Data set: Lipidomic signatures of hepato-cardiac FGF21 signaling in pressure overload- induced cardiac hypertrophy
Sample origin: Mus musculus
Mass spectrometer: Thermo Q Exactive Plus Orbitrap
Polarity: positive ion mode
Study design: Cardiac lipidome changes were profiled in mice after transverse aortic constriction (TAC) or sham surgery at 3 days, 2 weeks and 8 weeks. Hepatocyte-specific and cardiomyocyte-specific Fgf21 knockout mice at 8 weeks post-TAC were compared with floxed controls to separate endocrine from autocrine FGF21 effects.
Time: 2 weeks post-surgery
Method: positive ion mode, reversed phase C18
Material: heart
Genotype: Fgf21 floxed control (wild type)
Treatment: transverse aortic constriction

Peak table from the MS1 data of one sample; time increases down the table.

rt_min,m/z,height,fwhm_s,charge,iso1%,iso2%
14.01,169.133,7.2e4,37,-,-,-
14.02,538.539,2.5e5,62,-,-,-
14.02,596.609,2.3e5,42,-,-,-
14.02,500.371,1.3e5,142,-,-,-
14.05,184.073,1.3e6,6,-,-,-
14.05,873.752,6.5e5,6,1,56,-
14.05,760.622,5.7e5,6,1,36,-
14.05,640.588,3.7e5,6,1,36,-
14.05,810.639,2.1e5,6,-,-,-
14.05,854.700,1.8e5,7,1,53,-
14.05,1245.028,1.5e5,5,2,132,-
14.05,374.341,1.3e5,108,-,-,-
14.05,902.732,1.2e5,7,-,-,-
14.05,748.542,1.0e5,83,-,-,-
14.05,844.159,9.0e4,5,-,-,-
14.05,329.005,7.2e4,48,-,-,-
14.05,529.414,7.1e4,65,-,-,-
14.05,336.201,6.7e4,9,-,-,-
14.07,818.663,1.3e6,9,1,59,-
14.07,785.620,1.1e6,5,-,-,-
14.07,876.647,1.0e6,5,1,50,16
14.07,771.603,9.8e5,5,-,-,-
14.07,828.683,6.5e5,6,1,57,-
14.07,197.081,6.5e5,5,-,-,-
14.07,666.603,3.0e5,5,-,-,-
14.07,800.656,2.6e5,4,-,-,-
14.07,784.622,2.5e5,15,-,-,-
14.07,838.181,1.5e5,7,-,-,-
14.07,814.671,1.2e5,6,-,-,-
14.07,690.687,1.0e5,25,-,-,-
14.07,185.165,7.3e4,23,-,-,-
14.07,343.295,7.0e4,12,-,-,-
14.09,537.535,6.8e5,64,-,-,-
14.09,473.265,1.8e5,153,-,-,-
14.09,905.668,7.3e4,7,-,-,-
14.11,575.503,2.4e5,5,-,-,-
14.11,922.660,1.7e5,13,1,53,-
14.11,866.661,1.1e5,16,-,-,-
14.13,706.682,1.7e6,4,1,46,-
14.13,670.611,1.6e6,5,-,-,-
14.13,707.703,7.8e5,4,-,-,-
14.13,894.694,7.3e5,7,1,55,-
14.13,773.653,2.3e5,5,-,-,-
14.13,874.653,2.1e5,15,1,49,-
14.13,772.274,1.8e5,6,-,-,-
14.13,156.138,1.1e5,295,-,-,-
14.13,677.675,8.6e4,36,-,-,-
14.13,162.128,8.2e4,324,-,-,-
14.13,384.274,7.9e4,57,-,-,-
14.13,798.682,7.9e4,26,-,-,-
14.13,573.440,7.3e4,74,-,-,-
14.13,181.122,6.7e4,66,-,-,-
14.13,184.170,6.7e4,33,-,-,-
14.16,654.639,4.5e5,7,1,50,-
14.16,784.666,1.5e5,29,1,47,-
14.16,304.211,7.7e4,61,-,-,-
14.16,166.123,6.7e4,11,-,-,-
14.18,834.679,1.5e6,8,-,-,-
14.18,828.648,4.6e5,7,1,53,-
14.18,632.634,3.2e5,6,1,42,-
14.18,728.604,1.2e5,10,-,-,-
14.18,840.645,8.3e4,7,-,-,-
14.20,802.633,9.8e5,7,1,48,12
14.20,577.520,2.1e5,4,-,-,-
14.20,824.614,1.7e5,5,-,-,-
14.20,196.133,1.2e5,208,-,-,-
14.20,372.274,1.2e5,74,-,-,-
14.22,852.648,1.6e6,5,1,56,14
14.22,874.630,2.8e5,4,1,52,-
14.22,878.664,2.3e5,4,1,59,-
14.22,327.008,6.8e4,37,-,-,-
14.22,485.388,6.7e4,37,-,-,-
14.24,706.683,1.5e6,5,1,48,-
14.24,692.667,9.0e5,5,1,43,12
14.24,707.703,7.6e5,4,1,54,-
14.24,757.722,2.8e5,4,-,-,-
14.24,195.149,7.1e4,34,-,-,-
14.25,836.654,1.1e5,6,-,-,-
14.27,892.677,2.2e5,7,1,47,-
14.27,819.725,1.7e5,9,-,-,-
14.27,840.702,8.4e4,3,-,-,-
14.27,809.652,7.1e4,18,-,-,-
14.28,239.225,2.0e5,38,-,-,-
14.28,227.206,1.5e5,30,-,-,-
14.30,656.583,7.9e5,5,1,41,-
14.30,698.630,4.0e5,5,1,46,-
14.30,740.677,2.1e5,5,-,-,-
14.31,724.646,1.1e6,5,-,-,-
14.31,828.649,6.4e5,6,1,54,-
14.31,710.631,5.9e5,3,-,-,-
14.31,850.630,1.5e5,5,-,-,-
14.33,736.646,1.1e6,5,1,45,-
14.33,792.708,8.6e5,5,1,53,-
14.33,778.693,6.9e5,5,1,49,-
14.33,851.698,5.8e5,7,1,49,-
14.33,650.646,4.9e5,7,1,58,-
14.33,713.570,4.1e5,6,-,-,-
14.33,832.679,3.1e5,12,1,48,-
14.33,764.677,2.6e5,4,-,-,-
14.33,882.709,2.2e5,6,-,-,-
14.33,846.638,2.0e5,5,-,-,-
14.33,868.694,1.7e5,5,-,-,-
14.33,912.765,9.0e4,5,-,-,-
14.36,734.630,1.3e6,5,1,48,-
14.36,776.677,5.5e5,5,-,-,-
14.36,896.711,1.3e5,12,1,67,-
14.36,241.222,7.4e4,25,-,-,-
14.36,337.273,7.0e4,5,-,-,-
14.38,858.695,4.0e5,12,1,53,-
14.40,668.655,1.0e6,5,-,-,-
14.40,577.519,6.6e5,7,1,38,-
14.40,662.645,6.0e5,10,1,47,-
14.40,1028.789,5.3e5,5,1,58,-
14.40,644.634,2.9e5,10,-,-,-
14.40,1033.745,2.7e5,5,-,-,-
14.40,760.644,1.7e5,8,-,-,-
14.41,694.682,1.4e6,4,-,-,-
14.41,680.667,7.0e5,4,-,-,-
14.41,826.711,2.9e5,6,1,61,-
14.41,786.637,2.8e5,6,-,-,-
14.41,282.279,1.3e5,10,-,-,-
14.41,488.322,1.3e5,71,-,-,-
14.41,180.102,1.0e5,150,-,-,-
14.41,272.258,8.7e4,110,-,-,-
14.41,441.361,7.7e4,17,-,-,-
14.41,372.347,7.7e4,43,-,-,-
14.41,298.346,7.5e4,52,-,-,-
14.41,492.353,7.1e4,18,-,-,-
14.45,835.599,1.5e6,6,-,-,-
14.45,841.681,8.8e5,6,-,-,-
14.45,624.629,7.8e5,6,1,43,-
14.45,799.652,6.0e5,7,-,-,-
14.45,817.657,5.2e5,7,-,-,-
14.45,856.716,4.7e5,6,-,-,-
14.45,778.590,3.8e5,6,-,-,-
14.45,362.253,2.4e5,47,-,-,-
14.45,360.238,2.2e5,68,-,-,-
14.45,394.280,2.1e5,11,-,-,-
14.45,344.227,2.0e5,356,-,-,-
14.45,176.139,1.9e5,7,-,-,-
14.45,376.232,1.9e5,112,-,-,-
14.45,376.269,1.9e5,47,-,-,-
14.45,434.311,1.9e5,50,-,-,-
14.45,651.535,1.8e5,6,-,-,-
14.45,320.206,1.8e5,106,-,-,-
14.45,430.280,1.8e5,25,-,-,-
14.45,390.284,1.7e5,89,-,-,-
14.45,416.300,1.6e5,77,-,-,-
14.45,504.353,1.5e5,63,-,-,-
14.45,520.348,1.5e5,28,-,-,-
14.45,420.295,1.4e5,53,-,-,-
14.45,332.207,1.4e5,13,-,-,-
14.45,502.373,1.4e5,76,-,-,-
14.45,490.337,1.4e5,53,-,-,-
14.45,601.520,1.3e5,9,-,-,-
14.45,474.342,1.3e5,50,-,-,-
14.45,518.369,1.1e5,31,-,-,-
14.45,448.327,1.1e5,53,-,-,-
14.45,272.185,1.1e5,68,-,-,-
14.45,488.358,1.1e5,38,-,-,-
14.45,388.233,1.0e5,55,-,-,-
14.45,306.191,1.0e5,24,-,-,-
14.45,474.268,1.0e5,48,-,-,-
14.45,452.321,1.0e5,18,-,-,-
14.45,342.227,9.9e4,108,-,-,-
14.45,348.201,9.8e4,34,-,-,-
14.45,378.212,9.5e4,58,-,-,-
14.45,372.311,9.3e4,30,-,-,-
14.45,274.164,9.2e4,74,-,-,-
14.45,372.238,9.2e4,37,-,-,-
14.45,418.243,9.1e4,39,-,-,-
14.45,634.453,9.0e4,79,-,-,-
14.45,842.663,9.0e4,9,-,-,-
14.45,414.321,8.7e4,43,-,-,-
14.45,219.138,8.7e4,18,-,-,-
14.45,432.332,8.6e4,16,-,-,-
14.45,534.363,8.5e4,27,-,-,-
14.45,269.211,8.4e4,17,-,-,-
14.45,187.061,8.3e4,31,-,-,-
14.45,195.185,8.2e4,108,-,-,-
14.45,236.164,8.1e4,23,-,-,-
14.45,350.217,8.1e4,12,-,-,-
14.45,478.337,7.8e4,27,-,-,-
14.45,318.227,7.8e4,31,-,-,-
14.45,155.106,7.5e4,44,-,-,-
14.45,546.363,7.4e4,25,-,-,-
14.45,360.274,7.3e4,37,-,-,-
14.45,516.353,7.2e4,27,-,-,-
14.45,336.201,7.0e4,19,-,-,-
14.45,290.196,6.7e4,30,-,-,-
14.45,428.337,6.7e4,17,-,-,-
14.48,645.488,2.7e5,5,-,-,-
14.48,830.700,2.5e5,12,1,72,-
14.48,804.685,2.4e5,11,1,69,-
14.48,374.253,2.3e5,100,-,-,-
14.48,884.710,2.1e5,12,1,57,-
14.48,362.217,1.3e5,194,-,-,-
14.48,460.290,1.3e5,51,-,-,-
14.48,529.440,1.3e5,34,-,-,-
14.48,434.275,1.2e5,85,-,-,-
